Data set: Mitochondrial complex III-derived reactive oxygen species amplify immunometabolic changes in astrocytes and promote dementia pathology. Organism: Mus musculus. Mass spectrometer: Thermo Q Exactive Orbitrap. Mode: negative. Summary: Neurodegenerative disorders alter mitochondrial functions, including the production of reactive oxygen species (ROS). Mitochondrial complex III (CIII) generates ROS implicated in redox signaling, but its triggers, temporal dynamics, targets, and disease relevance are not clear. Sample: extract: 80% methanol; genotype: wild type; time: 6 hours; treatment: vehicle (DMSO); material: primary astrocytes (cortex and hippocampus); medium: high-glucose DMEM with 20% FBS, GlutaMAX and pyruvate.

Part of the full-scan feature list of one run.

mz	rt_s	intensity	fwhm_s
125.965	703	6.0e4	12
140.994	703	5.0e4	24
399.029	703	4.5e4	6
232.955	703	4.3e4	9
265.992	703	3.1e4	7
214.021	704	3.5e5	15
305.995	704	2.3e5	15
189.989	704	1.9e5	17
214.033	704	1.6e5	15
132.070	704	1.6e5	16
157.050	704	1.4e5	24
71.014	704	1.1e5	30
196.903	704	9.0e4	41
131.991	704	9.0e4	18
270.046	704	8.0e4	23
309.031	704	6.7e4	12
251.988	704	4.9e4	16
169.025	704	3.3e4	10
300.048	706	2.8e5	23
272.883	706	2.5e5	24
132.037	706	2.1e5	15
236.015	706	8.8e4	11
391.021	706	7.5e4	16
217.007	706	5.8e4	13
273.883	706	5.7e4	19
216.018	706	5.1e4	12
116.043	706	3.2e4	12
464.037	706	3.0e4	5
195.906	707	3.5e5	41
132.041	707	1.5e5	15
248.077	707	1.3e5	12
243.062	707	1.2e5	11
94.980	707	1.2e5	75
192.911	707	1.1e5	40
428.056	707	1.0e5	10
136.991	707	9.6e4	70
866.350	707	5.3e4	17
191.973	707	4.8e4	7
213.017	707	4.2e4	15
169.062	707	4.0e4	41
228.064	707	3.5e4	11
131.091	707	3.4e4	23
185.118	707	3.4e4	9
165.019	708	3.9e5	22
146.025	708	2.0e5	367
302.037	708	1.3e5	15
247.039	708	1.2e5	16
191.056	708	9.4e4	58
296.023	708	8.9e4	15
191.986	708	6.9e4	16
342.995	708	6.6e4	22
211.971	708	5.9e4	12
239.140	708	5.8e4	44
372.963	708	5.7e4	9
390.070	708	5.2e4	12
317.059	709	1.3e5	11
99.045	709	1.1e5	27
247.970	709	7.1e4	22
129.092	709	5.4e4	49
343.991	710	2.7e5	21
175.047	710	2.2e5	13
265.018	710	2.2e5	17
185.056	710	1.9e5	16
260.980	710	1.2e5	21
270.101	710	1.1e5	71
355.041	710	6.6e4	10
317.047	710	5.7e4	9
330.996	710	5.1e4	7
165.030	710	4.2e4	52
224.067	710	4.2e4	13
192.988	710	4.1e4	15
135.020	710	3.3e4	24
291.048	712	1.7e5	13
170.833	712	1.6e5	16
204.051	712	1.3e5	13
324.087	712	1.2e5	11
295.030	712	1.1e5	11
135.029	712	1.1e5	22
168.836	712	1.1e5	13
382.100	712	1.0e5	15
115.076	712	8.8e4	85
406.902	712	8.0e4	16
145.014	712	5.8e4	31
162.034	712	5.6e4	10
173.082	712	5.0e4	41
219.999	712	4.5e4	12
162.035	712	4.2e4	7
378.026	712	3.9e4	11
216.013	712	3.2e4	34
215.024	713	2.6e5	12
187.010	713	1.3e5	74
244.031	713	9.9e4	12
151.040	713	7.3e4	90
436.038	713	5.7e4	6
219.050	713	4.4e4	10
179.120	713	4.0e4	10
232.979	713	3.9e4	12
112.051	713	3.1e4	15
221.024	714	2.0e5	76
321.067	714	1.5e5	15
